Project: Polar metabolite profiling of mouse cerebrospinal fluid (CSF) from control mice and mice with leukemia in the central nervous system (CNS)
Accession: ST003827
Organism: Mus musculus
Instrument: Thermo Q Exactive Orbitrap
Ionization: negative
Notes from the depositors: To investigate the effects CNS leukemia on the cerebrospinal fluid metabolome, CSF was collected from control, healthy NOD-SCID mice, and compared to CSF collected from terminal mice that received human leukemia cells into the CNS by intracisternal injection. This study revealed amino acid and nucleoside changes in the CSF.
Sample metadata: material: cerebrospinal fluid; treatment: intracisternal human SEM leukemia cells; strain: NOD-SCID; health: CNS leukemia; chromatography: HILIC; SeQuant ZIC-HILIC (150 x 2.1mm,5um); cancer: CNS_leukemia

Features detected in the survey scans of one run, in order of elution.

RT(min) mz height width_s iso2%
5.07 394.752 5.2e6 13 -
5.07 94.996 2.9e6 8 -
5.07 243.990 1.8e6 8 -
5.07 306.839 1.4e6 5 -
5.10 164.989 4.1e6 33 -
5.10 111.994 4.0e6 13 -
5.10 174.099 2.0e6 6 -
5.12 303.007 5.8e5 14 -
5.12 257.959 5.4e6 3 -
5.12 201.002 3.2e6 40 -
5.12 812.923 2.4e6 11 -
5.12 278.998 1.8e6 13 -
5.15 175.010 4.9e6 49 -
5.15 257.869 4.9e6 19 -
5.15 91.040 3.5e6 13 -
5.15 232.993 3.0e6 11 -
5.15 305.978 2.0e6 17 -
5.18 395.008 5.3e6 81 -
5.18 262.983 4.1e6 5 -
5.18 395.169 3.7e6 6 -
5.18 275.013 2.1e6 5 -
5.18 302.015 2.0e6 10 -
5.18 229.016 1.9e6 8 -
5.19 348.012 2.2e6 22 -
5.20 491.193 1.8e6 8 -
5.23 262.989 4.8e6 8 -
5.23 154.996 4.7e6 44 -
5.23 201.021 3.2e6 25 -
5.23 198.002 3.1e6 6 -
5.23 230.995 3.0e6 29 -
5.23 306.962 2.9e6 10 -
5.23 258.027 2.6e6 5 -
5.23 261.990 2.4e6 8 -
5.23 226.009 2.3e6 6 -
5.23 184.023 2.0e6 10 -
5.26 232.986 3.5e6 13 -
5.26 396.934 3.3e6 5 -
5.26 160.489 2.1e6 6 -
5.26 394.875 2.0e6 8 -
5.26 307.130 1.7e6 5 -
5.28 310.977 2.5e6 16 -
5.28 234.970 2.3e6 11 -
5.28 257.955 2.2e6 6 -
5.28 246.985 1.7e6 8 -
5.28 306.843 1.3e6 6 -
5.30 303.984 6.1e5 6 -
5.31 177.979 4.0e6 8 -
5.31 128.035 1.9e6 6 -
5.33 791.000 4.8e6 25 -
5.33 259.970 4.2e6 63 -
5.33 88.108 3.0e6 8 -
5.33 228.008 2.4e6 27 -
5.33 262.983 2.2e6 6 -
5.33 259.963 2.1e6 3 -
5.33 243.990 1.7e6 16 -
5.36 129.019 4.9e6 19 -
5.36 212.984 4.1e6 33 -
5.36 229.993 2.4e6 10 -
5.36 243.985 2.1e6 4 -
5.36 309.993 1.4e6 14 -
5.39 201.002 4.2e6 24 -
5.39 395.170 4.1e6 6 -
5.39 270.997 3.9e6 8 -
5.39 174.002 3.2e6 25 -
5.39 156.001 3.1e6 8 -
5.41 261.973 5.3e6 14 -
5.41 175.010 4.8e6 30 -
5.41 394.916 3.8e6 19 -
5.41 226.009 3.5e6 4 -
5.41 184.023 2.2e6 6 -
5.41 200.013 2.2e6 10 -
5.44 228.979 5.4e6 14 -
5.44 134.007 1.6e6 6 -
5.47 395.182 4.2e6 11 -
5.47 394.901 3.3e6 7 -
5.47 111.994 3.0e6 6 -
5.47 394.908 1.7e6 8 -
5.47 241.974 1.4e6 6 -
5.49 795.939 5.1e6 73 -
5.49 257.959 4.2e6 14 -
5.49 262.983 3.5e6 3 -
5.49 153.988 3.4e6 16 -
5.49 275.013 2.1e6 8 -
5.49 243.985 1.8e6 13 -
5.49 286.972 1.6e6 5 -
5.49 138.968 1.5e6 6 -
5.51 399.961 1.7e6 6 -
5.52 232.986 4.0e6 8 -
5.52 232.993 3.3e6 7 -
5.52 394.879 2.5e6 6 -
5.52 395.060 2.1e6 10 -
5.52 257.936 1.9e6 5 -
5.52 258.031 1.5e6 6 -
5.54 395.015 3.0e6 32 -
5.55 394.761 4.9e6 17 -
5.55 124.987 3.4e6 8 -
5.55 177.979 3.3e6 21 -
5.55 139.985 3.2e6 24 -
5.55 395.942 3.1e6 6 -
5.55 123.986 2.4e6 10 -
5.57 162.002 5.4e6 30 -
5.57 88.105 3.6e6 79 -
5.57 262.977 2.0e6 8 -
5.57 302.015 1.6e6 10 -
5.60 257.872 5.3e6 11 -
5.60 345.002 3.1e6 44 -
5.60 229.016 2.6e6 4 -
5.60 78.906 2.3e6 105 -
5.60 134.007 2.1e6 8 -
5.60 305.978 1.8e6 10 -
5.60 306.843 1.5e6 6 -
5.63 200.013 2.4e6 6 -
5.63 228.996 1.8e6 8 -
5.63 348.012 1.5e6 14 -
5.63 307.129 1.2e6 8 -
5.65 87.995 5.0e6 62 -
5.65 394.908 4.0e6 7 -
5.65 94.996 3.0e6 8 -
5.65 128.035 2.5e6 6 -
5.65 261.990 2.2e6 17 -
5.65 243.990 1.4e6 6 -
5.68 88.107 3.2e6 70 -
5.68 198.002 3.2e6 8 -
5.68 174.002 2.1e6 13 -
5.70 278.983 3.9e6 61 -
5.70 234.970 2.7e6 4 -
5.72 689.027 2.0e6 11 -
5.73 154.996 4.2e6 6 -
5.73 184.023 1.6e6 6 -
5.73 309.993 1.5e6 6 -
5.73 322.989 1.4e6 17 -
5.73 588.040 1.4e6 6 -
5.73 305.978 1.2e6 6 -
5.76 394.757 4.9e6 16 -
5.76 261.973 3.4e6 6 -
5.76 100.040 2.6e6 6 -
5.76 226.009 2.6e6 8 -
5.76 139.023 2.0e6 21 -
5.76 262.983 2.0e6 5 -
5.76 243.985 1.8e6 5 -
5.76 233.977 1.6e6 5 -
5.78 258.004 1.6e6 11 -
5.78 270.026 1.3e6 8 -
5.78 130.051 1.2e6 8 -
5.80 259.046 1.2e6 11 -
5.81 154.996 4.6e6 5 -
5.81 394.750 3.1e6 6 -
5.81 198.015 2.7e6 30 -
5.81 228.008 1.7e6 8 -
5.81 278.999 8.9e5 21 -
5.84 273.006 1.4e6 6 -
5.86 148.994 3.3e6 24 -
5.86 319.003 2.4e6 7 -
5.86 394.878 1.8e6 3 -
5.86 335.017 1.7e6 13 -
5.86 307.130 7.0e5 6 -
5.89 395.995 3.2e6 6 -
5.89 416.947 2.5e6 48 -
5.89 89.002 1.5e6 11 -
5.89 91.040 1.3e6 13 -
5.89 322.989 1.3e6 11 -
5.92 94.981 4.6e6 24 -
5.92 241.036 2.0e6 13 -
5.92 217.020 1.6e6 41 -
5.92 88.004 1.4e6 11 -
5.92 395.054 1.4e6 3 -
5.92 136.040 1.4e6 148 -
5.92 270.062 1.3e6 8 -
5.92 246.067 1.3e6 10 -
5.92 73.029 8.5e5 24 -
5.94 245.015 3.7e6 40 -
5.94 80.965 3.5e6 19 -
5.94 245.039 1.9e6 87 -
5.94 140.035 1.0e6 17 -
5.94 171.015 7.7e5 8 -
5.94 323.981 7.7e5 3 -
5.94 365.000 6.5e5 11 -
5.97 165.041 1.3e6 6 -
5.97 113.024 9.0e5 6 -
6.00 394.751 2.8e6 8 -
6.00 395.015 1.9e6 24 -
6.00 123.056 1.3e6 21 -
6.00 89.047 1.1e6 21 -
6.00 257.869 9.6e5 5 -
6.00 566.978 8.4e5 5 -
6.00 155.035 7.8e5 10 -
6.00 403.069 7.7e5 8 -
6.00 229.978 7.5e5 3 -
6.01 625.952 1.9e6 59 -
6.02 245.030 3.4e6 30 -
6.02 270.043 1.7e6 32 -
6.02 221.012 1.2e6 4 -
6.02 84.332 5.7e5 10 -
6.02 277.944 5.6e5 5 -
6.05 323.982 7.9e5 5 -
6.05 279.991 5.5e5 5 -
6.07 394.762 2.0e6 11 -
6.07 246.023 1.9e6 24 -
6.07 135.056 1.3e6 11 -
6.07 259.970 9.3e5 5 -
6.07 395.023 9.2e5 17 -
6.07 96.970 6.4e5 10 -
6.07 348.012 5.8e5 13 -
6.07 253.035 4.8e5 6 -
6.10 276.017 4.4e6 48 -
6.10 760.969 3.1e6 40 -
6.10 586.992 1.2e6 6 -
6.10 89.002 1.2e6 14 -
6.10 230.995 5.2e5 8 -
6.13 108.004 9.9e5 11 -
6.13 258.975 7.7e5 5 -
6.13 399.960 7.4e5 5 -
6.15 99.009 1.8e6 25 -
6.15 257.996 1.8e6 5 -
6.15 395.990 1.3e6 6 -
6.15 154.996 8.8e5 6 -
6.15 91.700 6.1e5 6 -
6.15 594.979 5.5e5 11 -
6.15 303.053 5.2e5 6 -
6.15 112.988 4.5e5 6 -
6.18 761.971 1.6e6 17 -
6.18 160.062 9.4e5 11 -
6.18 110.025 8.1e5 13 -
6.18 156.996 6.7e5 6 -
6.18 229.980 6.4e5 5 -
6.18 155.035 6.1e5 6 -
6.18 228.979 6.0e5 11 -
6.18 98.994 4.7e5 6 -
6.18 588.040 4.5e5 10 -
6.21 396.934 1.1e6 10 -
6.23 154.015 2.6e6 21 -
6.23 316.041 1.8e6 43 -
6.23 277.009 1.6e6 42 -
6.23 306.967 1.2e6 10 -
6.23 246.067 9.6e5 10 -
6.23 87.996 9.0e5 17 -
6.23 395.053 8.7e5 3 -
6.25 277.019 4.7e5 6 -
6.26 116.035 1.3e6 40 -
6.26 566.978 7.9e5 32 -
6.26 288.041 4.7e5 17 -
6.26 91.700 4.6e5 22 -
6.28 394.916 1.0e6 14 -
6.28 235.046 7.9e5 19 -
6.29 221.012 4.4e6 5 -
6.29 289.037 2.2e6 36 -
6.29 99.009 1.5e6 19 -
6.29 187.049 1.5e6 6 -
6.29 139.023 7.2e5 8 -
6.29 203.083 5.8e5 8 -
6.29 551.042 5.5e5 26 -
6.29 310.977 5.1e5 8 -
6.31 403.069 1.0e6 8 -
6.31 131.035 4.6e5 6 -
6.31 160.025 4.5e5 6 -
6.31 509.015 4.3e5 19 -
6.34 141.019 2.0e6 8 -
6.34 201.088 1.2e6 22 -
6.34 89.002 1.1e6 8 -
6.34 233.982 6.3e5 6 -
6.34 148.033 5.2e5 6 -
6.34 152.985 4.7e5 8 -
6.34 525.009 4.4e5 5 -
6.36 812.923 3.6e6 57 -
6.36 154.058 2.1e6 19 -
6.36 395.171 1.5e6 6 -
6.36 148.044 1.2e6 13 -
6.36 197.977 6.7e5 11 -
6.36 394.909 5.7e5 5 -
6.36 135.986 5.5e5 6 -
6.36 183.030 4.9e5 11 -
6.36 492.983 4.9e5 13 -
6.36 395.053 4.7e5 4 -
6.36 243.990 4.4e5 6 -
6.36 228.052 4.4e5 5 -
6.39 128.035 4.8e6 52 -
6.39 159.030 3.9e6 24 -
6.39 171.005 3.5e6 27 -
6.39 726.996 8.5e5 11 -
6.39 275.058 7.6e5 5 -
6.39 198.041 5.8e5 6 -
6.39 122.025 5.6e5 17 -
6.39 394.748 5.3e5 10 -
6.39 83.014 5.2e5 8 -
6.39 73.029 5.0e5 8 -
6.39 237.125 4.8e5 8 -
6.39 248.067 4.3e5 8 -
6.41 689.027 5.3e5 50 -
6.42 243.032 3.2e6 32 -
6.42 322.687 5.8e5 21 -
6.42 253.035 5.6e5 8 -
6.42 588.040 5.4e5 11 -
6.42 166.054 5.2e5 10 -
6.42 361.096 4.4e5 6 -
6.44 286.919 1.2e6 52 -
6.44 585.012 8.1e5 22 -
6.44 146.018 6.8e5 32 -
6.44 395.183 6.7e5 11 -
6.44 229.083 5.3e5 16 -
6.44 133.031 5.0e5 21 -
6.47 89.028 3.4e6 5 -
6.47 71.014 3.0e6 30 -
6.47 100.040 2.5e6 49 -
6.47 394.909 6.3e5 10 -
6.50 91.029 4.1e6 40 -
6.50 187.049 2.8e6 10 -
6.50 172.025 2.4e6 19 -
6.50 141.019 1.7e6 8 -
6.50 179.056 1.3e6 49 -
6.50 157.062 7.6e5 16 -
6.50 89.034 6.4e5 14 -
6.50 219.068 5.7e5 6 -
6.50 216.056 4.9e5 10 -
6.50 217.035 4.7e5 6 -
6.50 127.015 4.7e5 16 -
6.52 161.009 3.4e6 33 -
6.52 582.019 2.0e6 32 -
6.52 584.019 1.8e6 27 -
6.52 139.051 8.6e5 14 -
6.52 237.062 8.4e5 8 -
6.52 89.033 6.3e5 6 -
6.52 726.996 5.6e5 6 -
6.52 90.031 4.7e5 11 -
6.52 627.949 4.5e5 22 -
6.55 114.024 9.2e5 24 -
6.55 233.048 5.2e5 4 -
6.55 154.985 4.5e5 8 -
6.58 148.994 1.2e6 13 -
6.58 391.071 9.3e5 26 -
6.58 242.036 9.0e5 27 -
6.58 120.999 4.7e5 6 -
6.58 168.030 4.5e5 8 -
6.58 432.084 4.4e5 11 -
6.60 101.024 5.2e6 55 -
6.60 163.061 3.3e6 22 -
6.60 359.080 1.8e6 27 -
6.60 98.025 1.2e6 35 -
6.60 287.058 1.1e6 22 -
6.60 245.047 1.0e6 24 -
6.60 153.991 7.4e5 6 -
6.63 89.047 1.8e6 8 -
6.63 217.053 1.8e6 35 -
6.63 148.033 6.0e5 45 -
6.63 345.064 5.1e5 15 -
6.63 263.058 5.1e5 25 -
6.65 224.086 8.5e5 14 -
6.66 75.009 3.5e6 49 -
6.66 253.093 7.8e5 15 -
6.66 277.990 5.1e5 5 -
6.68 89.021 2.9e6 6 -
6.68 115.021 2.8e6 33 -
6.68 172.025 2.5e6 19 -
6.68 201.058 9.5e5 33 -
6.68 221.067 7.0e5 26 -
6.68 122.025 7.0e5 18 -
6.68 192.998 6.8e5 11 -
6.68 394.762 5.9e5 9 -
6.68 335.079 5.1e5 23 -
6.68 390.075 5.0e5 5 -
6.68 395.181 4.7e5 13 -
6.71 154.015 4.4e6 44 -
6.71 99.009 1.3e6 5 -
6.71 89.047 1.1e6 8 -
6.71 198.041 7.3e5 19 -
6.71 394.753 6.5e5 6 -
6.71 270.102 4.6e5 4 -
6.74 214.053 9.5e5 29 -
6.74 263.047 4.7e5 6 -
6.76 203.037 7.2e5 29 -
6.76 319.085 5.4e5 15 -
6.79 75.009 5.1e6 8 -
6.79 243.062 3.5e6 18 -
6.79 277.074 1.5e6 16 -
6.79 458.902 1.1e6 47 -
6.79 141.019 9.4e5 27 -
6.79 148.994 7.3e5 6 -
6.79 295.885 5.7e5 48 -
6.81 260.046 3.8e6 34 -
6.81 229.083 4.6e5 13 -
6.84 111.009 3.9e6 14 -
6.87 148.994 7.5e5 18 -
6.87 199.991 4.3e5 10 -
6.89 123.902 4.5e5 27 -
6.94 427.940 4.3e5 10 -
6.95 89.027 1.8e6 18 -
6.95 568.983 1.1e6 27 -
6.95 89.029 1.0e6 24 -
6.95 153.031 6.1e5 27 -
6.97 155.010 2.4e6 25 -
6.97 288.918 5.9e5 27 -
7.00 173.001 6.1e5 18 -
7.03 134.046 5.2e5 22 -
7.05 188.045 3.0e6 6 -
7.05 229.987 1.6e6 3 -
7.05 213.982 1.1e6 45 -
7.05 178.044 4.8e5 35 -
7.08 365.037 3.1e6 20 -
7.08 173.002 9.6e5 10 -
7.08 369.008 9.4e5 5 -
7.08 280.104 7.0e5 18 -
